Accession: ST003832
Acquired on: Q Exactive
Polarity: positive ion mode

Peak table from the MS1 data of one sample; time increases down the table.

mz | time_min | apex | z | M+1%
184.889 | 18.10 | 6.0e4 | - | -
224.881 | 18.10 | 5.5e4 | - | -
268.893 | 18.10 | 4.9e4 | - | -
226.936 | 18.12 | 9.2e4 | - | -
218.949 | 18.12 | 5.0e4 | - | -
358.879 | 18.15 | 5.6e4 | - | -
158.165 | 18.20 | 4.2e5 | 1 | 9
130.958 | 18.28 | 4.0e5 | - | -
146.980 | 18.33 | 4.6e5 | - | -
180.964 | 18.33 | 1.6e5 | - | -
84.963 | 18.35 | 1.9e5 | - | -
273.167 | 18.35 | 1.4e5 | - | -
286.928 | 18.35 | 5.5e4 | - | -
128.936 | 18.38 | 2.0e5 | - | -
75.055 | 18.38 | 1.0e5 | - | -
779.832 | 18.38 | 9.4e4 | - | -
250.891 | 18.38 | 8.8e4 | - | -
263.146 | 18.38 | 8.6e4 | - | -
113.107 | 18.38 | 6.0e4 | - | -
128.946 | 18.40 | 5.1e5 | - | -
128.961 | 18.40 | 4.2e5 | - | -
128.941 | 18.40 | 2.5e5 | - | -
91.420 | 18.40 | 6.0e4 | - | -
660.778 | 18.43 | 1.7e5 | - | -
199.181 | 18.43 | 1.2e5 | - | -
98.309 | 18.43 | 1.0e5 | - | -
753.745 | 18.43 | 8.8e4 | - | -
84.963 | 18.45 | 3.9e5 | - | -
209.972 | 18.45 | 2.9e5 | - | -
128.970 | 18.45 | 1.8e5 | - | -
663.847 | 18.45 | 1.5e5 | - | -
655.832 | 18.47 | 4.2e5 | - | -
813.775 | 18.47 | 3.9e5 | - | -
128.963 | 18.47 | 3.8e5 | - | -
426.868 | 18.47 | 3.1e5 | - | -
510.851 | 18.47 | 3.0e5 | - | -
528.888 | 18.47 | 2.4e5 | - | -
751.773 | 18.47 | 2.2e5 | - | -
634.850 | 18.47 | 2.1e5 | - | -
316.920 | 18.47 | 2.1e5 | - | -
805.760 | 18.47 | 2.1e5 | - | -
770.812 | 18.47 | 2.0e5 | - | -
497.856 | 18.47 | 2.0e5 | - | -
695.850 | 18.47 | 2.0e5 | 1 | 55
128.798 | 18.47 | 1.9e5 | - | -
908.746 | 18.47 | 1.7e5 | - | -
79.647 | 18.47 | 1.4e5 | - | -
88.978 | 18.47 | 1.2e5 | - | -
802.816 | 18.47 | 1.1e5 | - | -
91.420 | 18.47 | 1.1e5 | - | -
100.752 | 18.47 | 9.6e4 | - | -
791.792 | 18.50 | 5.7e5 | - | -
870.700 | 18.50 | 5.2e5 | - | -
297.921 | 18.50 | 5.0e5 | - | -
561.828 | 18.50 | 4.6e5 | - | -
550.838 | 18.50 | 4.4e5 | - | -
711.754 | 18.50 | 4.0e5 | - | -
549.869 | 18.50 | 3.9e5 | - | -
466.841 | 18.50 | 3.7e5 | - | -
234.077 | 18.50 | 2.8e5 | - | -
824.764 | 18.50 | 2.7e5 | - | -
128.966 | 18.50 | 2.5e5 | - | -
398.884 | 18.50 | 2.4e5 | - | -
793.765 | 18.50 | 2.2e5 | - | -
708.311 | 18.50 | 2.1e5 | 2 | 58
413.265 | 18.50 | 2.0e5 | - | -
644.339 | 18.50 | 1.9e5 | - | -
128.800 | 18.50 | 1.9e5 | - | -
918.268 | 18.50 | 1.8e5 | - | -
613.339 | 18.50 | 1.7e5 | - | -
717.330 | 18.50 | 1.7e5 | - | -
102.974 | 18.50 | 1.3e5 | - | -
603.820 | 18.52 | 5.2e5 | - | -
106.972 | 18.52 | 4.6e5 | - | -
926.785 | 18.52 | 4.1e5 | - | -
687.800 | 18.52 | 4.0e5 | - | -
917.766 | 18.52 | 3.9e5 | - | -
976.666 | 18.52 | 3.7e5 | - | -
519.839 | 18.52 | 3.7e5 | - | -
105.042 | 18.52 | 3.4e5 | - | -
739.312 | 18.52 | 2.5e5 | 2 | 140
697.321 | 18.52 | 2.3e5 | - | -
686.329 | 18.52 | 2.2e5 | 2 | 109
213.110 | 18.52 | 2.2e5 | - | -
422.885 | 18.52 | 2.1e5 | - | -
250.949 | 18.52 | 1.9e5 | - | -
317.916 | 18.52 | 1.7e5 | - | -
75.199 | 18.52 | 1.1e5 | - | -
70.753 | 18.52 | 9.4e4 | - | -
77.642 | 18.52 | 8.7e4 | - | -
85.219 | 18.52 | 8.4e4 | - | -
84.531 | 18.52 | 8.3e4 | - | -
79.646 | 18.52 | 8.3e4 | - | -
910.722 | 18.55 | 5.7e5 | - | -
937.776 | 18.55 | 5.2e5 | - | -
169.949 | 18.55 | 5.2e5 | - | -
866.759 | 18.55 | 4.8e5 | - | -
886.763 | 18.55 | 4.3e5 | - | -
709.782 | 18.55 | 3.5e5 | - | -
771.782 | 18.55 | 3.4e5 | - | -
168.938 | 18.55 | 3.0e5 | - | -
781.303 | 18.55 | 2.7e5 | 2 | 54
740.783 | 18.55 | 2.5e5 | - | -
941.719 | 18.55 | 2.5e5 | - | -
823.294 | 18.55 | 2.3e5 | - | -
72.758 | 18.55 | 2.3e5 | - | -
854.293 | 18.55 | 2.2e5 | - | -
248.931 | 18.55 | 2.1e5 | - | -
689.774 | 18.55 | 2.1e5 | - | -
888.740 | 18.55 | 2.0e5 | - | -
731.755 | 18.55 | 1.8e5 | - | -
75.200 | 18.55 | 1.8e5 | - | -
616.814 | 18.55 | 1.7e5 | - | -
719.303 | 18.55 | 1.7e5 | - | -
477.846 | 18.55 | 1.3e5 | - | -
84.970 | 18.55 | 9.1e4 | - | -
234.908 | 18.57 | 5.7e5 | - | -
442.900 | 18.57 | 5.5e5 | - | -
842.801 | 18.57 | 5.3e5 | - | -
656.801 | 18.57 | 4.1e5 | - | -
855.765 | 18.57 | 3.7e5 | - | -
970.747 | 18.57 | 3.1e5 | - | -
762.764 | 18.57 | 2.9e5 | - | -
972.720 | 18.57 | 2.9e5 | - | -
572.851 | 18.57 | 2.9e5 | - | -
298.922 | 18.57 | 2.8e5 | - | -
862.810 | 18.57 | 2.8e5 | - | -
812.304 | 18.57 | 2.6e5 | - | -
70.315 | 18.57 | 2.3e5 | - | -
700.796 | 18.57 | 2.1e5 | - | -
750.302 | 18.57 | 2.0e5 | - | -
834.285 | 18.57 | 1.9e5 | - | -
949.267 | 18.57 | 1.9e5 | - | -
951.742 | 18.57 | 1.8e5 | - | -
827.742 | 18.57 | 1.6e5 | - | -
356.913 | 18.57 | 1.5e5 | - | -
82.089 | 18.57 | 1.4e5 | - | -
88.978 | 18.57 | 1.4e5 | - | -
72.757 | 18.57 | 1.3e5 | - | -
80.085 | 18.57 | 9.9e4 | - | -
100.112 | 18.57 | 8.3e4 | - | -
897.756 | 18.59 | 3.1e5 | - | -
761.794 | 18.59 | 2.4e5 | - | -
234.824 | 18.59 | 2.3e5 | - | -
212.033 | 18.59 | 1.9e5 | - | -
292.876 | 18.59 | 1.8e5 | - | -
104.008 | 18.59 | 1.7e5 | - | -
73.196 | 18.59 | 1.7e5 | - | -
466.856 | 18.59 | 1.6e5 | - | -
70.754 | 18.59 | 1.6e5 | - | -
77.642 | 18.59 | 1.5e5 | - | -
697.821 | 18.59 | 1.4e5 | - | -
142.967 | 18.59 | 1.3e5 | - | -
959.757 | 18.62 | 4.9e5 | - | -
274.925 | 18.62 | 4.9e5 | - | -
802.783 | 18.62 | 4.8e5 | - | -
625.786 | 18.62 | 4.2e5 | - | -
594.803 | 18.62 | 4.2e5 | - | -
499.827 | 18.62 | 3.8e5 | - | -
554.814 | 18.62 | 3.6e5 | - | -
539.847 | 18.62 | 3.4e5 | - | -
946.792 | 18.62 | 3.1e5 | - | -
823.796 | 18.62 | 2.9e5 | - | -
889.745 | 18.62 | 2.8e5 | - | -
700.766 | 18.62 | 2.7e5 | - | -
435.855 | 18.62 | 2.4e5 | - | -
770.311 | 18.62 | 2.2e5 | - | -
559.856 | 18.62 | 2.2e5 | - | -
854.794 | 18.62 | 1.9e5 | - | -
784.736 | 18.62 | 1.8e5 | - | -
876.276 | 18.62 | 1.8e5 | - | -
789.819 | 18.62 | 1.5e5 | - | -
848.719 | 18.64 | 5.7e5 | - | -
875.774 | 18.64 | 4.9e5 | - | -
729.792 | 18.64 | 4.3e5 | - | -
571.850 | 18.64 | 4.2e5 | - | -
274.922 | 18.64 | 4.1e5 | - | -
170.950 | 18.64 | 3.7e5 | - | -
615.813 | 18.64 | 3.5e5 | - | -
234.902 | 18.64 | 2.6e5 | - | -
835.754 | 18.64 | 2.4e5 | - | -
274.890 | 18.64 | 2.4e5 | - | -
929.759 | 18.64 | 2.3e5 | - | -
728.320 | 18.64 | 2.2e5 | - | -
994.703 | 18.64 | 1.7e5 | - | -
638.796 | 18.64 | 1.5e5 | - | -
70.314 | 18.64 | 1.2e5 | - | -
601.847 | 18.67 | 5.3e5 | - | -
448.850 | 18.67 | 5.1e5 | - | -
84.963 | 18.67 | 3.9e5 | - | -
593.832 | 18.67 | 3.8e5 | 1 | 51
667.792 | 18.67 | 3.5e5 | - | -
939.748 | 18.67 | 3.3e5 | - | -
128.969 | 18.67 | 3.1e5 | - | -
340.865 | 18.67 | 2.5e5 | - | -
804.728 | 18.67 | 2.2e5 | - | -
532.833 | 18.67 | 2.2e5 | - | -
705.837 | 18.67 | 2.0e5 | - | -
938.278 | 18.67 | 1.8e5 | - | -
877.747 | 18.67 | 1.7e5 | - | -
